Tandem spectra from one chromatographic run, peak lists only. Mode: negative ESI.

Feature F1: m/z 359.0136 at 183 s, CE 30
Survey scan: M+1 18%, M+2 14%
Big peaks [>20%]:
59.014, 173.013, 217.003
Mid-size peaks [5-20%]:
156.981, 157.030, 201.030, 209.999
Small peaks [<5%]:
69.038, 156.070, 218.123

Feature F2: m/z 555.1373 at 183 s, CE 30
Big peaks [>20%]:
255.233, 256.238, 481.313, 495.231
Mid-size peaks [5-20%]:
480.308
Small peaks [<5%]:
254.070, 293.078, 494.225, 511.335, 519.276

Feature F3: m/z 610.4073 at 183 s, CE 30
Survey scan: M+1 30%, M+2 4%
Big peaks [>20%]:
536.370, 536.402
Mid-size peaks [5-20%]:
311.296
Small peaks [<5%]:
341.201, 572.257

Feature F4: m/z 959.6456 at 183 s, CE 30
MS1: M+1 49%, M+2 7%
Big peaks [>20%]:
436.283, 959.651

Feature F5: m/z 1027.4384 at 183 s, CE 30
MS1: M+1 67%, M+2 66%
Big peaks [>20%]:
989.466, 991.472
Mid-size peaks [5-20%]:
953.494, 955.494
Small peaks [<5%]:
436.288, 959.649, 991.573, 1027.439

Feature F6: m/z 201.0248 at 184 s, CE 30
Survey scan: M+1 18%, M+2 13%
Big peaks [>20%]:
59.015

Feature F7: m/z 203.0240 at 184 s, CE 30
Big peaks [>20%]:
59.014
Small peaks [<5%]:
60.022, 143.108

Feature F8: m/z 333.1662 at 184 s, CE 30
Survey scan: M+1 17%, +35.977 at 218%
Big peaks [>20%]:
41.998, 112.089
Mid-size peaks [5-20%]:
41.016, 52.022, 155.097

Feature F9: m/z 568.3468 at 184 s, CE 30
Big peaks [>20%]:
494.361
Small peaks [<5%]:
59.015, 275.202, 508.337

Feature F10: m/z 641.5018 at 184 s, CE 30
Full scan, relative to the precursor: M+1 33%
Big peaks [>20%]:
641.505
Small peaks [<5%]:
124.016

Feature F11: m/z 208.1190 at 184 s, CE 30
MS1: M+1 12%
Big peaks [>20%]:
42.000

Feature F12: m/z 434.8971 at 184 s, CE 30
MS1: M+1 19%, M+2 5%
Big peaks [>20%]:
399.258
Mid-size peaks [5-20%]:
130.086, 140.013, 196.033, 355.260
Small peaks [<5%]:
61.990, 138.056, 141.014, 152.995, 238.230

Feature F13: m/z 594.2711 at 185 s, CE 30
Big peaks [>20%]:
283.263, 508.341, 520.376, 534.249
Small peaks [<5%]:
71.013, 178.941, 237.980

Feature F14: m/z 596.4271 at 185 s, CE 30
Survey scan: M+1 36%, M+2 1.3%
Big peaks [>20%]:
522.390
Small peaks [<5%]:
510.342

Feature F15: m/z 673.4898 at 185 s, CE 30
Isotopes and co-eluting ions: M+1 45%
Big peaks [>20%]:
673.494
Small peaks [<5%]:
140.011, 522.381, 522.397, 613.166

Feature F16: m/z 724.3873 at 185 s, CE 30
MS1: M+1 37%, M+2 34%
Big peaks [>20%]:
201.025, 590.326
Mid-size peaks [5-20%]:
229.001, 545.272, 673.502
Small peaks [<5%]:
215.023, 217.003, 425.278, 642.501, 673.477

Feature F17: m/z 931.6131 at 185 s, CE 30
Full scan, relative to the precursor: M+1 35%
Big peaks [>20%]:
436.283
Mid-size peaks [5-20%]:
895.544, 931.619
Small peaks [<5%]:
434.905

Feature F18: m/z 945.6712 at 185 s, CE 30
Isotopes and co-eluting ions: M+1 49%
Big peaks [>20%]:
436.284
Mid-size peaks [5-20%]:
945.683

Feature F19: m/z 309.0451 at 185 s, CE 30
Big peaks [>20%]:
61.988, 138.056, 168.066
Mid-size peaks [5-20%]:
120.047, 122.063, 150.057, 156.067, 200.059, 202.051
Small peaks [<5%]:
112.048

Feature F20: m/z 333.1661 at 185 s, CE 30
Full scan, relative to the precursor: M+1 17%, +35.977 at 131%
Big peaks [>20%]:
41.998, 112.087, 155.092
Mid-size peaks [5-20%]:
41.014, 153.065, 174.993, 208.120
Small peaks [<5%]:
52.028, 59.014

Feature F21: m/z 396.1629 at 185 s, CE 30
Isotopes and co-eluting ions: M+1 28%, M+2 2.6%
Big peaks [>20%]:
61.989
Mid-size peaks [5-20%]:
360.188
Small peaks [<5%]:
333.102

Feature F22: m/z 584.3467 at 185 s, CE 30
Big peaks [>20%]:
283.262, 508.344, 510.345
Mid-size peaks [5-20%]:
284.264, 285.270, 437.264, 463.282, 509.341
Small peaks [<5%]:
447.288, 522.353

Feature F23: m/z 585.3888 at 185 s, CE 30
Big peaks [>20%]:
284.265, 510.349, 511.350, 523.352
Mid-size peaks [5-20%]:
283.258, 286.270, 437.266, 438.253, 438.274, 508.351

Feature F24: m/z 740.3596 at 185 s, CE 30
Big peaks [>20%]:
217.003
Small peaks [<5%]:
173.012, 228.996, 466.318

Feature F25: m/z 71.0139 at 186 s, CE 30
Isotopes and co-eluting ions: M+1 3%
Big peaks [>20%]:
40.008, 41.006, 71.014

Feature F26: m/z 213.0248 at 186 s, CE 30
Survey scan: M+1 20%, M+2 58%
Big peaks [>20%]:
59.014, 71.013
Small peaks [<5%]:
70.797

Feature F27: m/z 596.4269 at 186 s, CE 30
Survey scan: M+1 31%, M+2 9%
Big peaks [>20%]:
522.391
Small peaks [<5%]:
433.300, 475.315, 510.352, 520.364, 522.444

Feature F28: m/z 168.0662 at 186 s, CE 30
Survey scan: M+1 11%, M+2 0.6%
Big peaks [>20%]:
132.868

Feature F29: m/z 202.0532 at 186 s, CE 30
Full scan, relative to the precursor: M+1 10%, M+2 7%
Big peaks [>20%]:
59.014
Mid-size peaks [5-20%]:
60.017
Small peaks [<5%]:
61.990, 72.993

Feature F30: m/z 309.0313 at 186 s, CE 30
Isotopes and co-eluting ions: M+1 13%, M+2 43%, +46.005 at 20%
Big peaks [>20%]:
138.055, 168.066
Mid-size peaks [5-20%]:
120.044, 122.060, 150.056, 200.054, 202.053
Small peaks [<5%]:
61.988, 110.062, 156.067

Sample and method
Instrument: ABI Sciex 6600 TripleTOF
Preparation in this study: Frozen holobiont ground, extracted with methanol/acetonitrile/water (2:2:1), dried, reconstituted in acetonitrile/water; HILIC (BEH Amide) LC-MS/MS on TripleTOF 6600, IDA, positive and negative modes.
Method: HILIC, negative mode
Run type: pooled QC
This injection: sample source: holobiont; chromatography: HILIC; ACQUITY UPLC BEH Amide (100 x 2.1mm,1.7um); material: Holobiont
Data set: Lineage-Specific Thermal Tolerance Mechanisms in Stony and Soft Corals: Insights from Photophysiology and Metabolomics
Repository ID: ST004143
